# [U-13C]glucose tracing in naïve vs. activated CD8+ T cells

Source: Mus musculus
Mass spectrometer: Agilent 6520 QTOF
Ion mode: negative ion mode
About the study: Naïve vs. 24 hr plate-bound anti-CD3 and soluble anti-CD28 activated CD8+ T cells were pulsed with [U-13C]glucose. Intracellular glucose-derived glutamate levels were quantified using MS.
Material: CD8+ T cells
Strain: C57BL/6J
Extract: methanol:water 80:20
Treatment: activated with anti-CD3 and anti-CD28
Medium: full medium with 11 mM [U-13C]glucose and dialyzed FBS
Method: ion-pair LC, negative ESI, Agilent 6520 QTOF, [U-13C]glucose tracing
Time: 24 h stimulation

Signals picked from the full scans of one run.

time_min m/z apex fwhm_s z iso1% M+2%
3.83 220.997 1.6e3 6 - - -
3.83 271.007 1.2e3 6 - - -
3.83 245.000 2.2e3 2 - - -
3.83 277.002 2.1e3 3 - - -
3.83 445.020 1.7e3 3 - - -
3.83 193.005 1.4e3 4 - - -
3.83 503.026 1.4e3 5 - - -
3.83 263.015 1.3e3 2 - - -
3.83 205.019 1.2e3 5 - - -
3.83 511.022 1.2e3 4 - - -
3.84 317.011 3.2e3 15 - - -
3.84 377.015 1.6e3 3 - - -
3.84 429.021 1.5e3 11 - - -
3.84 345.016 1.6e3 3 - - -
3.84 289.013 1.5e3 5 - - -
3.84 265.002 1.5e3 2 - - -
3.84 313.019 1.5e3 3 - - -
3.85 273.020 1.9e3 5 - - -
3.85 279.062 1.6e3 5 - - -
3.85 247.004 1.3e3 3 - - -
3.85 561.031 1.2e3 15 - - -
3.85 172.043 2.3e3 18 - - -
3.85 209.008 2.3e3 6 - - -
3.85 217.022 2.1e3 5 - - -
3.85 187.044 1.5e3 5 - - -
3.85 283.013 1.3e3 3 - - -
3.85 523.032 1.2e3 2 - - -
3.86 343.011 1.8e3 2 - - -
3.86 307.008 1.8e3 9 - - -
3.86 383.018 1.7e3 7 - - -
3.86 237.003 1.4e3 6 - - -
3.86 151.042 1.4e3 12 - - -
3.86 409.020 1.3e3 3 - - -
3.86 525.030 1.2e3 3 - - -
3.86 455.020 1.8e3 15 - - -
3.86 281.014 1.4e3 1 - - -
3.87 287.011 1.6e3 4 - - -
3.87 507.026 1.3e3 15 - - -
3.87 303.012 1.7e3 2 - - -
3.87 275.004 1.4e3 5 - - -
3.87 475.026 1.2e3 2 - - -
3.87 547.026 1.2e3 2 - - -
3.87 541.031 1.2e3 3 - - -
3.87 473.025 1.6e3 1 - - -
3.87 315.009 1.5e3 6 - - -
3.87 173.032 1.5e3 7 - - -
3.87 213.006 1.2e3 11 - - -
3.88 445.027 1.8e3 9 - - -
3.88 236.097 1.8e3 4 - - -
3.88 295.013 1.6e3 2 - - -
3.88 283.009 1.5e3 3 - - -
3.88 469.024 1.7e3 4 - - -
3.88 441.022 1.5e3 5 - - -
3.88 535.027 1.2e3 14 - - -
3.89 443.021 1.6e3 12 - - -
3.89 471.020 1.3e3 8 - - -
3.89 191.063 1.2e3 2 - - -
3.89 539.028 1.2e3 19 - - -
3.89 553.028 1.2e3 7 - - -
3.89 456.116 1.2e3 2 - - -
3.89 553.030 1.2e3 11 - - -
3.89 377.014 1.6e3 2 - - -
3.89 411.017 1.4e3 8 - - -
3.90 163.000 1.9e3 6 - - -
3.90 371.017 1.4e3 6 - - -
3.90 501.024 1.2e3 3 - - -
3.90 399.017 2.6e3 36 - - -
3.90 244.997 2.0e3 3 - - -
3.90 248.066 1.8e3 1 - - -
3.90 166.014 1.3e3 5 - - -
3.91 189.049 2.2e3 2 - - -
3.91 423.017 1.9e3 10 - - -
3.91 301.012 1.8e3 3 - - -
3.91 389.015 1.6e3 20 - - -
3.91 447.023 1.6e3 10 - - -
3.91 375.146 1.6e3 10 - - -
3.91 293.009 1.4e3 11 - - -
3.91 329.014 1.4e3 1 - - -
3.91 170.996 1.3e3 4 - - -
3.91 595.032 1.3e3 18 - - -
3.91 541.035 1.2e3 5 - - -
3.91 121.028 1.2e3 7 - - -
3.91 543.033 1.2e3 3 - - -
3.91 343.007 1.9e3 1 - - -
3.91 327.010 1.7e3 8 - - -
3.91 397.019 1.5e3 14 - - -
3.91 549.026 1.3e3 15 - - -
3.91 249.002 2.0e3 4 - - -
3.91 439.020 1.8e3 15 - - -
3.91 255.009 1.5e3 5 - - -
3.91 453.018 1.3e3 5 - - -
3.91 376.149 1.2e3 10 - - -
3.92 233.083 2.7e3 2 - - -
3.92 349.016 2.6e3 14 - - -
3.92 203.000 2.5e3 4 - - -
3.92 261.084 1.9e3 4 - - -
3.92 505.024 1.4e3 8 - - -
3.92 219.073 4.0e3 5 - - -
3.92 296.992 3.3e3 8 - - -
3.92 413.021 2.0e3 17 - - -
3.92 251.007 1.6e3 3 - - -
3.92 441.022 1.5e3 8 - - -
3.92 281.018 1.5e3 2 - - -
3.92 225.007 1.5e3 2 - - -
3.92 221.000 1.4e3 3 - - -
3.92 479.027 1.2e3 12 - - -
3.93 161.047 3.4e3 19 - - -
3.93 395.018 1.8e3 14 - - -
3.93 303.014 1.5e3 1 - - -
3.93 193.005 1.4e3 4 - - -
3.93 237.008 1.3e3 1 - - -
3.93 146.018 1.2e3 2 - - -
3.93 207.013 1.2e3 1 - - -
3.93 174.042 1.2e3 12 - - -
3.93 235.006 3.6e3 29 - - -
3.93 233.080 2.9e3 2 - - -
3.93 245.049 2.8e3 3 - - -
3.93 305.014 1.9e3 7 - - -
3.93 363.021 1.8e3 4 - - -
3.93 343.013 1.8e3 10 - - -
3.93 295.017 1.7e3 9 - - -
3.93 279.061 1.7e3 4 - - -
3.93 401.017 1.7e3 2 - - -
3.93 491.024 1.6e3 14 - - -
3.93 251.080 1.5e3 3 - - -
3.93 347.012 1.4e3 5 - - -
3.93 226.011 1.2e3 11 - - -
3.93 311.013 1.2e3 4 - - -
3.94 164.013 3.1e3 9 - - -
3.94 131.040 3.1e3 10 - - -
3.94 365.016 1.7e3 20 - - -
3.94 217.025 1.7e3 2 - - -
3.94 173.009 1.7e3 2 - - -
3.94 228.070 1.7e3 2 - - -
3.94 427.023 1.6e3 10 - - -
3.94 527.029 1.4e3 15 - - -
3.94 475.021 1.4e3 11 - - -
3.94 283.009 1.4e3 3 - - -
3.94 591.034 1.2e3 5 - - -
3.94 246.068 4.0e3 6 - - -
3.94 190.064 3.4e3 10 - - -
3.94 132.048 2.8e3 8 - - -
3.94 188.057 1.9e3 8 - - -
3.94 187.042 1.8e3 5 - - -
3.94 325.008 1.5e3 4 - - -
3.94 377.019 1.4e3 3 - - -
3.94 289.011 1.4e3 4 - - -
3.94 523.026 1.2e3 5 - - -
3.94 150.998 1.2e3 6 - - -
3.94 175.027 4.4e3 8 - - -
3.94 189.054 3.0e3 5 - - -
3.94 333.012 1.8e3 5 - - -
3.94 345.019 1.4e3 3 - - -
3.94 403.018 1.4e3 6 - - -
3.94 207.008 1.2e3 6 - - -
3.95 103.004 3.7e3 10 - - -
3.95 323.015 2.2e3 10 - - -
3.95 250.075 1.8e3 6 - - -
3.95 433.020 1.7e3 14 - - -
3.95 287.008 1.7e3 3 - - -
3.95 371.015 1.4e3 4 - - -
3.95 573.030 1.2e3 6 - - -
3.95 191.069 3.4e3 5 - - -
3.95 377.013 1.6e3 1 - - -
3.95 379.010 1.6e3 8 - - -
3.95 501.029 1.5e3 7 - - -
3.95 313.018 1.4e3 4 - - -
3.95 279.003 1.3e3 2 - - -
3.96 249.070 4.3e3 7 - - -
3.96 59.013 2.5e3 14 - - -
3.96 269.005 1.8e3 7 - - -
3.96 473.020 1.8e3 9 - - -
3.96 193.002 1.8e3 2 - - -
3.96 339.011 1.7e3 8 - - -
3.96 495.026 1.5e3 10 - - -
3.96 411.015 1.4e3 10 - - -
3.96 565.038 1.2e3 2 - - -
3.96 248.069 3.0e3 7 - - -
3.96 277.004 2.0e3 9 - - -
3.96 223.012 2.0e3 4 - - -
3.96 361.009 1.9e3 9 - - -
3.96 423.018 1.8e3 10 - - -
3.96 251.078 1.6e3 8 - - -
3.96 321.013 1.5e3 4 - - -
3.96 465.025 1.5e3 8 - - -
3.96 461.023 1.5e3 17 - - -
3.96 547.026 1.3e3 2 - - -
3.96 203.043 2.9e3 6 - - -
3.96 244.995 2.1e3 3 - - -
3.96 351.014 1.9e3 17 - - -
3.96 315.004 1.6e3 3 - - -
3.96 415.019 1.4e3 7 - - -
3.96 283.013 1.4e3 3 - - -
3.96 251.010 1.4e3 2 - - -
3.96 489.022 1.3e3 5 - - -
3.96 159.021 1.2e3 2 - - -
3.97 399.018 2.2e3 10 - - -
3.97 241.014 2.1e3 2 - - -
3.97 417.016 2.0e3 13 - - -
3.97 437.020 1.7e3 13 - - -
3.97 303.007 1.7e3 3 - - -
3.97 457.021 1.5e3 9 - - -
3.97 497.027 1.5e3 20 - - -
3.97 409.017 1.5e3 10 - - -
3.97 146.019 1.3e3 4 - - -
3.97 329.014 1.3e3 8 - - -
3.97 545.030 1.3e3 3 - - -
3.97 255.017 1.3e3 6 - - -
3.97 229.007 1.2e3 2 - - -
3.97 202.999 3.7e3 7 - - -
3.97 253.001 2.2e3 10 - - -
3.97 337.018 1.8e3 5 - - -
3.97 273.018 1.8e3 4 - - -
3.97 421.015 1.6e3 2 - - -
3.97 531.015 1.6e3 1 - - -
3.97 237.003 1.4e3 3 - - -
3.97 477.030 1.3e3 7 - - -
3.97 567.028 1.2e3 11 - - -
3.98 253.000 2.5e3 9 - - -
3.98 281.014 1.5e3 4 - - -
3.98 517.024 1.4e3 19 - - -
3.98 483.025 1.4e3 13 - - -
3.98 433.024 1.3e3 10 - - -
3.98 371.011 1.3e3 3 - - -
3.98 493.026 1.2e3 8 - - -
3.98 373.013 2.0e3 7 - - -
3.98 205.046 2.0e3 4 - - -
3.98 265.005 1.7e3 7 - - -
3.98 307.007 1.6e3 8 - - -
3.98 223.016 1.5e3 6 - - -
3.98 467.020 1.3e3 1 - - -
3.98 181.003 1.3e3 3 - - -
3.98 521.028 1.2e3 7 - - -
3.98 118.039 1.2e3 5 - - -
3.98 367.012 2.1e3 10 - - -
3.98 281.098 1.7e3 6 - - -
3.98 523.026 1.4e3 10 - - -
3.98 407.015 1.3e3 5 - - -
3.98 371.018 1.3e3 2 - - -
3.99 233.056 3.1e3 1 - - -
3.99 405.018 1.9e3 6 - - -
3.99 449.018 1.7e3 11 1 24 -
3.99 363.024 1.6e3 2 - - -
3.99 345.016 1.5e3 6 - - -
3.99 162.998 1.4e3 2 - - -
3.99 383.015 1.4e3 5 - - -
3.99 519.028 1.3e3 6 - - -
3.99 200.996 1.2e3 6 - - -
3.99 281.102 1.4e3 2 - - -
3.99 485.019 1.3e3 10 - - -
4.00 315.012 1.6e3 7 - - -
4.00 191.017 1.5e3 2 - - -
4.00 351.014 1.5e3 10 - - -
4.00 377.020 1.4e3 2 - - -
4.00 263.009 1.3e3 2 - - -
4.00 191.071 3.4e3 4 - - -
4.00 447.026 1.5e3 7 - - -
4.00 305.013 1.5e3 3 - - -
4.00 563.030 1.3e3 9 - - -
4.00 631.017 1.2e3 3 - - -
4.00 209.007 2.4e3 11 - - -
4.00 431.016 1.9e3 5 - - -
4.00 319.017 1.5e3 2 - - -
4.00 311.011 1.2e3 8 - - -
4.00 353.009 1.2e3 2 - - -
4.01 363.021 1.5e3 8 - - -
4.01 213.071 1.3e3 8 - - -
4.01 283.009 1.2e3 3 - - -
4.01 150.035 4.1e3 13 - - -
4.01 357.010 1.5e3 6 - - -
4.01 321.008 1.4e3 1 - - -
4.01 182.999 1.2e3 8 - - -
4.02 301.013 1.8e3 11 - - -
4.02 471.019 1.3e3 1 - - -
4.02 287.011 1.2e3 3 - - -
4.02 152.047 2.5e3 8 - - -
4.02 383.020 1.3e3 6 - - -
4.02 327.008 1.3e3 7 - - -
4.02 265.008 1.3e3 3 - - -
4.03 151.043 3.4e3 8 - - -
4.03 285.004 2.5e3 5 - - -
4.03 369.013 1.5e3 3 - - -
4.03 285.128 1.4e3 2 - - -
4.03 313.008 1.2e3 2 - - -
4.03 103.032 1.2e3 3 - - -
4.03 429.027 1.2e3 3 - - -
4.03 303.008 1.6e3 3 - - -
4.03 559.029 1.3e3 15 - - -
4.03 223.010 1.2e3 4 - - -
4.03 511.023 1.2e3 2 - - -
4.04 105.019 2.6e3 8 - - -
4.04 387.022 1.5e3 4 - - -
4.04 435.020 1.4e3 5 - - -
4.04 251.013 1.4e3 3 - - -
4.04 337.014 1.4e3 4 - - -
4.04 140.988 1.2e3 3 - - -
4.04 377.020 1.2e3 1 - - -
4.04 269.003 1.7e3 3 - - -
4.04 333.014 1.4e3 4 - - -
4.04 421.022 1.4e3 1 - - -
4.04 415.021 1.3e3 5 1 35 -
4.04 295.009 1.3e3 5 - - -
4.04 451.023 1.2e3 4 - - -
4.04 313.013 1.2e3 4 - - -
4.04 525.027 1.3e3 8 - - -
4.04 325.010 1.2e3 2 - - -
4.05 403.017 1.2e3 3 - - -
4.05 139.007 3.6e3 4 - - -
4.05 345.014 1.3e3 6 - - -
4.05 581.014 1.2e3 7 - - -
4.06 273.020 1.4e3 3 - - -
4.06 291.025 1.4e3 4 - - -
4.06 448.143 1.4e3 5 - - -
4.06 365.018 1.3e3 2 - - -
4.06 234.053 4.0e3 8 - - -
4.06 232.052 2.9e3 6 - - -
4.06 225.004 1.4e3 11 - - -
4.07 365.014 1.2e3 5 - - -
4.07 146.046 3.2e3 8 - - -
4.07 373.015 1.6e3 8 - - -
4.07 236.059 3.9e3 8 - - -
4.07 393.018 1.2e3 4 - - -
4.07 361.009 1.2e3 1 - - -
4.08 237.060 1.9e3 6 - - -
4.08 341.011 1.6e3 5 - - -
4.08 221.000 1.4e3 8 - - -
4.10 252.998 1.5e3 4 - - -
4.10 244.997 1.5e3 5 - - -
4.10 323.015 1.3e3 6 - - -
4.12 232.054 2.1e3 2 - - -
4.13 285.003 1.5e3 3 - - -
4.13 149.050 1.2e3 3 - - -
4.14 115.046 1.9e3 3 - - -
4.14 145.006 1.3e3 4 - - -
4.15 245.988 1.2e3 11 - - -
4.17 290.062 1.3e3 10 - - -
4.17 207.012 1.2e3 2 - - -
4.17 174.041 2.1e3 4 - - -
4.18 248.984 1.2e3 2 - - -
4.24 281.045 3.0e3 10 - - -
4.24 71.013 2.2e3 15 - - -
4.25 274.029 3.5e3 12 - - -
4.25 118.014 3.4e3 15 - - -
4.26 116.007 2.0e3 16 - - -
4.28 145.010 1.3e3 6 - - -
4.28 983.015 4.2e3 9 - - -
4.29 88.039 1.5e3 2 - - -
4.30 86.032 2.6e3 2 - - -
4.30 111.007 1.4e3 2 - - -
4.30 129.020 4.0e3 2 - - -
4.30 112.012 3.2e3 3 - - -
4.30 87.035 1.2e3 2 - - -
4.30 110.976 1.2e3 4 - - -
4.31 131.026 4.3e3 3 - - -
4.31 114.017 2.6e3 2 - - -
4.32 156.998 1.4e3 2 - - -
4.33 119.028 1.7e3 2 - - -
4.33 325.188 1.4e3 17 1 36 -
4.35 145.004 1.5e3 5 - - -
4.35 272.122 1.4e3 2 - - -
4.35 176.046 2.1e3 2 - - -
4.35 272.125 1.6e3 6 - - -
4.35 226.984 3.8e3 2 - - -
4.35 100.933 1.7e3 5 - - -
4.35 134.865 1.6e3 12 - - -
4.35 232.085 1.4e3 3 - - -
4.35 116.007 1.3e3 4 - - -
4.35 309.005 1.2e3 3 - - -
4.36 287.147 1.7e3 9 - - -
4.37 221.078 3.3e3 3 1 21 -
4.37 482.303 1.3e3 2 - - -
4.37 289.016 1.3e3 3 - - -
4.37 223.085 1.6e3 3 - - -
4.37 161.012 1.6e3 4 - - -
4.38 145.000 1.5e3 2 - - -
4.39 194.995 1.2e3 5 - - -
4.39 311.173 1.2e3 8 - - -
4.40 272.121 1.2e3 2 - - -
4.41 379.149 1.5e3 2 - - -
4.41 279.033 1.4e3 3 - - -
4.41 132.867 1.3e3 12 - - -
4.42 200.990 1.6e3 2 - - -
4.42 69.999 1.3e3 25 - - -
4.42 280.137 1.6e3 5 - - -
4.42 115.046 1.5e3 6 - - -
4.43 281.048 1.2e3 2 - - -
4.43 274.130 2.7e3 7 2 30 -
4.43 145.004 1.5e3 1 - - -
4.44 175.021 1.3e3 5 - - -
4.44 191.054 2.4e3 9 - - -
4.46 189.034 1.5e3 9 - - -
4.46 311.172 1.3e3 6 - - -
4.47 296.990 1.7e3 10 - - -
4.49 296.986 1.8e3 6 - - -
4.50 122.976 1.3e3 19 - - -
4.51 185.013 1.4e3 3 - - -
4.51 194.994 1.2e3 3 - - -
4.51 259.116 1.7e3 3 - - -
4.52 96.967 1.4e3 14 - - -
4.53 181.072 1.2e3 7 - - -
